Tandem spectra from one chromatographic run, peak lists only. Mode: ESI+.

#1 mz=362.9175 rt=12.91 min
+++ (> 40 %): m/z 226.952
++ (10–40 %): m/z 225.053 / 296.869 / 305.142
+ (≤ 10 %): m/z 201.863 / 203.175 / 222.860 / 226.045 / 238.164 / 256.989 / 274.124 / 282.874 / 302.918 / 303.027

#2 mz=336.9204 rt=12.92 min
+++ (> 40 %): m/z 200.951 / 225.050
++ (10–40 %): m/z 196.950 / 234.857 / 237.956 / 246.012 / 253.005 / 267.104 / 270.877 / 276.991 / 277.177 / 279.900 / 283.245 / 311.033

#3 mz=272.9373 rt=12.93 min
+++ (> 40 %): m/z 225.053 / 226.049 / 256.262
++ (10–40 %): m/z 201.090 / 205.068 / 219.055 / 219.139 / 219.211 / 220.123 / 221.156 / 225.118 / 226.060 / 255.171 / 271.180

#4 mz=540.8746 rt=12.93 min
+++ (> 40 %): m/z 200.953 / 226.951 / 336.927
++ (10–40 %): m/z 243.233 / 267.099 / 288.936 / 290.863 / 311.039 / 327.207 / 334.802 / 337.929 / 403.060 / 404.900 / 404.916

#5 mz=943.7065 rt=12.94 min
+++ (> 40 %): m/z 226.953
++ (10–40 %): m/z 200.955 / 226.965 / 242.922 / 294.945 / 336.922 / 430.914 / 663.490
+ (≤ 10 %): m/z 226.983 / 227.002 / 255.970 / 288.915 / 352.906 / 599.498

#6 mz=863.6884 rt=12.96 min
+++ (> 40 %): m/z 226.953
++ (10–40 %): m/z 200.953 / 200.959 / 226.980 / 227.951 / 294.918 / 430.908 / 430.920 / 437.181 / 562.491 / 563.494 / 583.468 / 599.505 / 860.756

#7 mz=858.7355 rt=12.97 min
+++ (> 40 %): m/z 226.950 / 561.486 / 858.745
++ (10–40 %): m/z 200.947 / 242.923 / 263.235 / 430.912 / 561.563 / 561.571 / 562.494 / 599.496 / 600.508 / 600.519 / 841.733

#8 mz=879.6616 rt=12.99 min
+++ (> 40 %): m/z 226.951
++ (10–40 %): m/z 198.953 / 198.963 / 226.965 / 242.924 / 243.925 / 256.960 / 288.924 / 406.976 / 430.911 / 720.691 / 744.858 / 838.823
+ (≤ 10 %): m/z 428.886

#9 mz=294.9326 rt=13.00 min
+++ (> 40 %): m/z 225.053 / 226.952
++ (10–40 %): m/z 199.070 / 203.072 / 204.075 / 221.115 / 226.057 / 227.059 / 236.090 / 264.264 / 277.179 / 277.212 / 278.184 / 279.227

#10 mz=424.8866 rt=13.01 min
+++ (> 40 %): m/z 245.117
++ (10–40 %): m/z 203.068 / 220.935 / 226.953 / 239.150 / 246.122 / 288.912 / 288.925
+ (≤ 10 %): m/z 218.918 / 218.925 / 220.980 / 245.052 / 331.916 / 357.148

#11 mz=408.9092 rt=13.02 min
+++ (> 40 %): m/z 195.123 / 204.958 / 226.954 / 272.940
++ (10–40 %): m/z 195.111 / 196.128 / 204.068 / 225.055 / 239.149 / 338.972 / 351.845 / 367.289 / 379.033 / 380.028

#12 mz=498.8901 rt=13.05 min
+++ (> 40 %): m/z 226.952
++ (10–40 %): m/z 225.050 / 226.974 / 361.031
+ (≤ 10 %): m/z 226.054 / 227.955 / 283.176 / 293.039 / 294.939 / 304.904 / 362.020 / 362.925 / 430.845 / 430.859

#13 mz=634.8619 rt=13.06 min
+++ (> 40 %): m/z 226.952 / 362.926 / 430.913
++ (10–40 %): m/z 225.050 / 294.946 / 361.026 / 371.165 / 497.005 / 498.827
+ (≤ 10 %): m/z 200.954 / 226.972 / 379.914 / 432.918 / 458.887

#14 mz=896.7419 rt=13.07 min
+++ (> 40 %): m/z 226.951
++ (10–40 %): m/z 242.926 / 362.929 / 599.501 / 600.503
+ (≤ 10 %): m/z 227.953 / 263.237 / 284.959 / 294.932 / 430.903 / 437.177 / 599.569 / 601.510 / 738.835

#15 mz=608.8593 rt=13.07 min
+++ (> 40 %): m/z 226.950 / 336.931 / 404.913
++ (10–40 %): m/z 200.953 / 210.905 / 225.053 / 288.919 / 294.943 / 352.898 / 472.903
+ (≤ 10 %): m/z 299.055 / 306.895 / 311.039 / 420.894

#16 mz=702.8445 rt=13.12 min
+++ (> 40 %): m/z 226.952 / 430.909
++ (10–40 %): m/z 200.955 / 225.047 / 226.971 / 288.917 / 362.929 / 430.931 / 498.901 / 566.890
+ (≤ 10 %): m/z 227.044 / 332.995 / 472.896 / 590.807

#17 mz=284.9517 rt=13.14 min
+++ (> 40 %): m/z 217.860 / 242.195 / 245.119 / 266.114 / 283.198 / 283.291
++ (10–40 %): m/z 213.123 / 216.924 / 216.946 / 219.173 / 237.079 / 243.113 / 251.228 / 254.109

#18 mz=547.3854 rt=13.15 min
+++ (> 40 %): m/z 305.139
++ (10–40 %): m/z 211.019 / 225.054 / 226.952 / 306.141 / 323.148
+ (≤ 10 %): m/z 211.029 / 336.796 / 361.034 / 471.797 / 478.936 / 485.849 / 489.814 / 522.048

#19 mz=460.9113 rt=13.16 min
+++ (> 40 %): m/z 198.957 / 226.953
++ (10–40 %): m/z 198.972 / 200.951 / 218.912 / 226.055 / 279.190 / 281.047 / 288.925 / 326.922 / 327.024 / 359.994 / 364.303 / 458.785

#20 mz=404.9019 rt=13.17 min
+++ (> 40 %): m/z 200.954
++ (10–40 %): m/z 195.124 / 210.952 / 225.051 / 225.879 / 260.152 / 311.043 / 331.031 / 335.943 / 339.024 / 361.963 / 374.180 / 379.024 / 379.029

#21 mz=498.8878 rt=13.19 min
+++ (> 40 %): m/z 226.951
++ (10–40 %): m/z 225.050 / 361.027
+ (≤ 10 %): m/z 200.952 / 226.054 / 227.958 / 270.949 / 283.173 / 284.178 / 293.035 / 294.937 / 362.018 / 362.926

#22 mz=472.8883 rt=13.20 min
+++ (> 40 %): m/z 200.953 / 226.956
++ (10–40 %): m/z 201.059 / 208.885 / 225.057 / 226.924 / 268.936 / 270.979 / 288.933 / 294.918 / 336.929 / 379.010 / 453.785 / 471.326

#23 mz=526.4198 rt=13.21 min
+++ (> 40 %): m/z 226.949 / 327.200
++ (10–40 %): m/z 214.160 / 225.054 / 242.923 / 265.039 / 289.923 / 304.962 / 322.894 / 334.929 / 394.994 / 424.895 / 467.829 / 523.606

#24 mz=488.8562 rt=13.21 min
+++ (> 40 %): m/z 226.952
++ (10–40 %): m/z 200.954 / 216.924 / 225.054 / 226.985 / 232.908 / 284.993 / 288.923 / 391.342
+ (≤ 10 %): m/z 208.976 / 247.043 / 257.925 / 289.016 / 336.962

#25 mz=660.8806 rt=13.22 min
+++ (> 40 %): m/z 226.949
++ (10–40 %): m/z 198.957 / 200.953 / 220.930 / 361.031 / 362.924 / 525.048
+ (≤ 10 %): m/z 225.047 / 242.927 / 314.825 / 341.258 / 424.903 / 554.960 / 583.938

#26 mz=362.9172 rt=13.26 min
+++ (> 40 %): m/z 225.052 / 226.952
++ (10–40 %): m/z 203.054 / 220.089 / 225.908 / 226.912 / 227.054 / 232.904 / 260.140 / 305.117 / 316.875
+ (≤ 10 %): m/z 197.148 / 202.989 / 220.883

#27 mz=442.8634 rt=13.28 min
+++ (> 40 %): m/z 226.953 / 240.895 / 262.893 / 441.295
++ (10–40 %): m/z 197.098 / 236.902 / 240.908 / 310.853 / 328.951 / 344.987 / 377.003 / 403.949 / 414.983 / 441.182

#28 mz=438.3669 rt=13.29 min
+++ (> 40 %): m/z 239.149
++ (10–40 %): m/z 220.934 / 232.910 / 236.980 / 239.131 / 239.165 / 288.922 / 300.931 / 300.935 / 300.940 / 342.997 / 344.993 / 355.002 / 409.126

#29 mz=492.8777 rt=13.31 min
+++ (> 40 %): m/z 226.952 / 288.923
++ (10–40 %): m/z 220.933 / 225.053 / 288.946 / 327.011 / 356.907 / 412.965 / 421.887 / 422.865 / 424.892 / 425.924 / 447.999 / 450.797

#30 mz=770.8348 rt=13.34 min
+++ (> 40 %): m/z 226.950
++ (10–40 %): m/z 225.054 / 226.968 / 361.028 / 430.911 / 498.906 / 566.877
+ (≤ 10 %): m/z 226.985 / 242.922 / 288.917 / 430.942 / 446.883 / 566.894 / 634.874
